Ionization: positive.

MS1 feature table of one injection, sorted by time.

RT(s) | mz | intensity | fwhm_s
162 | 559.277 | 2.7e3 | 3
162 | 758.016 | 2.6e3 | 2
162 | 451.418 | 2.6e3 | 2
162 | 241.999 | 2.5e3 | 3
162 | 319.164 | 2.5e3 | 2
162 | 541.285 | 9.8e3 | 2
162 | 615.824 | 5.4e3 | 2
162 | 330.204 | 4.5e3 | 2
162 | 345.184 | 3.8e3 | 2
162 | 592.308 | 2.9e3 | 4
162 | 488.256 | 2.9e3 | 3
162 | 89.507 | 2.6e3 | 117
162 | 207.124 | 2.5e3 | 2
163 | 620.329 | 1.1e4 | 2
163 | 656.077 | 1.0e4 | 2
163 | 655.825 | 7.1e3 | 2
163 | 525.061 | 6.6e3 | 2
163 | 517.474 | 6.5e3 | 3
163 | 615.574 | 4.8e3 | 3
163 | 517.674 | 4.5e3 | 3
163 | 524.864 | 3.8e3 | 3
163 | 789.078 | 2.7e3 | 3
163 | 874.093 | 2.5e3 | 3
163 | 758.974 | 2.5e3 | 2
163 | 647.090 | 9.4e3 | 2
163 | 620.076 | 7.9e3 | 2
163 | 861.448 | 7.0e3 | 2
163 | 517.275 | 6.4e3 | 3
163 | 525.268 | 4.3e3 | 3
163 | 656.578 | 3.9e3 | 3
163 | 437.866 | 3.3e3 | 2
163 | 652.085 | 2.7e3 | 2
163 | 517.875 | 2.4e3 | 2
163 | 481.258 | 1.0e4 | 2
164 | 628.335 | 1.5e4 | 2
164 | 471.507 | 1.5e4 | 2
164 | 471.756 | 1.4e4 | 2
164 | 551.631 | 1.3e4 | 2
164 | 681.672 | 1.3e4 | 2
164 | 430.267 | 1.2e4 | 2
164 | 377.179 | 7.4e3 | 3
164 | 413.974 | 5.3e3 | 2
164 | 565.266 | 5.2e3 | 3
164 | 512.260 | 4.8e3 | 2
164 | 564.279 | 4.4e3 | 3
164 | 414.224 | 4.2e3 | 3
164 | 521.244 | 3.8e3 | 3
164 | 520.992 | 3.4e3 | 2
164 | 472.518 | 3.2e3 | 2
164 | 640.983 | 3.1e3 | 2
164 | 694.322 | 3.0e3 | 2
164 | 480.990 | 2.9e3 | 2
164 | 472.256 | 2.9e3 | 2
164 | 691.808 | 2.5e3 | 3
164 | 534.888 | 1.3e4 | 2
164 | 535.088 | 8.5e3 | 2
164 | 534.687 | 7.9e3 | 2
164 | 668.607 | 7.3e3 | 2
164 | 668.355 | 6.2e3 | 2
164 | 535.287 | 5.1e3 | 2
164 | 668.104 | 5.0e3 | 2
164 | 445.910 | 4.7e3 | 2
164 | 414.684 | 3.9e3 | 2
164 | 445.739 | 3.2e3 | 2
164 | 423.462 | 3.0e3 | 3
164 | 723.863 | 2.9e3 | 2
164 | 403.233 | 2.5e3 | 3
164 | 449.237 | 2.5e3 | 2
164 | 505.932 | 8.2e3 | 2
164 | 535.491 | 3.2e3 | 2
164 | 218.974 | 2.9e3 | 20
164 | 241.995 | 2.7e3 | 3
164 | 586.313 | 2.6e3 | 2
164 | 790.413 | 2.4e3 | 2
165 | 568.947 | 1.4e4 | 2
165 | 426.962 | 1.1e4 | 3
165 | 394.873 | 5.3e3 | 3
165 | 852.912 | 4.4e3 | 2
165 | 591.805 | 3.4e3 | 3
165 | 478.238 | 3.4e3 | 2
165 | 421.754 | 3.2e3 | 3
165 | 844.926 | 2.7e3 | 2
165 | 436.448 | 2.5e3 | 3
165 | 447.565 | 1.0e4 | 2
165 | 427.213 | 1.0e4 | 2
165 | 540.551 | 5.9e3 | 3
165 | 540.802 | 5.7e3 | 4
165 | 581.593 | 4.6e3 | 3
165 | 468.755 | 4.5e3 | 2
165 | 274.965 | 4.1e3 | 33
165 | 670.843 | 3.5e3 | 2
165 | 563.954 | 3.2e3 | 2
165 | 478.489 | 2.6e3 | 2
165 | 257.975 | 9.2e3 | 4
165 | 415.253 | 7.5e3 | 2
165 | 538.535 | 4.5e3 | 2
165 | 522.776 | 3.5e3 | 2
165 | 186.036 | 3.2e3 | 271
165 | 431.234 | 2.4e3 | 1
166 | 538.781 | 5.7e3 | 2
166 | 305.181 | 3.5e3 | 2
166 | 145.001 | 3.0e3 | 8
166 | 400.770 | 2.4e3 | 2
166 | 343.540 | 1.3e4 | 2
166 | 300.200 | 1.1e4 | 3
166 | 514.802 | 5.5e3 | 3
166 | 360.237 | 3.7e3 | 2
166 | 258.133 | 3.0e3 | 2
166 | 298.043 | 3.6e3 | 51
167 | 239.966 | 1.1e4 | 11
167 | 793.440 | 2.9e3 | 3
167 | 502.263 | 1.5e4 | 2
167 | 552.244 | 5.9e3 | 2
167 | 752.890 | 4.6e3 | 2
167 | 416.199 | 4.5e3 | 2
167 | 571.217 | 4.5e3 | 2
167 | 381.148 | 3.5e3 | 2
167 | 514.913 | 3.2e3 | 2
167 | 389.731 | 2.4e3 | 2
167 | 248.223 | 1.1e4 | 2
167 | 644.990 | 8.8e3 | 2
167 | 663.885 | 5.8e3 | 3
167 | 513.298 | 3.1e3 | 3
167 | 124.041 | 2.7e3 | 51
167 | 442.926 | 1.1e4 | 2
167 | 507.262 | 6.2e3 | 2
167 | 441.786 | 4.6e3 | 2
167 | 882.566 | 3.4e3 | 3
167 | 626.292 | 3.1e3 | 2
167 | 455.577 | 2.8e3 | 3
168 | 542.287 | 1.0e4 | 3
168 | 568.046 | 9.5e3 | 2
168 | 423.184 | 8.4e3 | 2
168 | 634.273 | 6.0e3 | 3
168 | 457.198 | 5.6e3 | 3
168 | 541.789 | 3.5e3 | 2
168 | 568.550 | 2.9e3 | 2
168 | 537.030 | 2.8e3 | 2
168 | 258.133 | 2.6e3 | 2
168 | 756.723 | 1.0e4 | 2
168 | 567.797 | 8.4e3 | 2
168 | 577.531 | 6.0e3 | 3
168 | 455.906 | 4.7e3 | 3
168 | 537.286 | 4.4e3 | 3
168 | 577.786 | 4.0e3 | 2
168 | 451.222 | 3.9e3 | 2
168 | 794.433 | 3.5e3 | 3
168 | 541.540 | 3.2e3 | 2
168 | 875.445 | 3.1e3 | 2
168 | 769.367 | 3.0e3 | 2
168 | 653.861 | 2.5e3 | 2
168 | 239.969 | 9.8e3 | 3
168 | 462.255 | 7.7e3 | 3
168 | 525.780 | 7.4e3 | 3
168 | 522.632 | 3.3e3 | 3
168 | 544.614 | 3.1e3 | 2
168 | 447.752 | 3.1e3 | 3
169 | 618.124 | 1.5e4 | 3
169 | 529.966 | 9.5e3 | 3
169 | 617.955 | 8.8e3 | 3
169 | 700.366 | 6.6e3 | 2
169 | 525.527 | 6.4e3 | 2
169 | 741.344 | 6.2e3 | 3
169 | 529.824 | 5.5e3 | 3
169 | 749.330 | 3.0e3 | 2
169 | 424.712 | 3.0e3 | 2
169 | 648.797 | 2.9e3 | 3
169 | 741.744 | 1.2e4 | 3
169 | 741.544 | 1.0e4 | 3
169 | 530.109 | 1.0e4 | 3
169 | 741.944 | 8.4e3 | 3
169 | 530.250 | 7.3e3 | 3
169 | 742.145 | 5.8e3 | 3
169 | 530.392 | 5.0e3 | 3
169 | 926.676 | 3.9e3 | 3
169 | 926.925 | 3.8e3 | 3
169 | 465.880 | 3.7e3 | 2
169 | 648.806 | 3.3e3 | 2
169 | 391.174 | 3.2e3 | 3
169 | 504.272 | 3.0e3 | 2
169 | 556.260 | 2.9e3 | 1
169 | 589.779 | 2.7e3 | 3
169 | 195.963 | 2.7e3 | 20
169 | 256.951 | 2.7e3 | 4
169 | 753.587 | 2.6e3 | 2
169 | 483.912 | 3.9e3 | 2
169 | 743.391 | 3.6e3 | 3
169 | 778.358 | 3.2e3 | 2
169 | 799.850 | 2.8e3 | 2
169 | 774.159 | 2.7e3 | 3
169 | 603.072 | 2.5e3 | 2
169 | 553.256 | 2.5e3 | 5
169 | 463.970 | 2.4e3 | 3
170 | 778.561 | 8.0e3 | 3
170 | 640.290 | 4.6e3 | 2
170 | 640.485 | 3.8e3 | 2
170 | 645.300 | 3.3e3 | 2
170 | 256.954 | 3.0e3 | 19
170 | 556.543 | 1.5e4 | 3
170 | 648.967 | 1.2e4 | 3
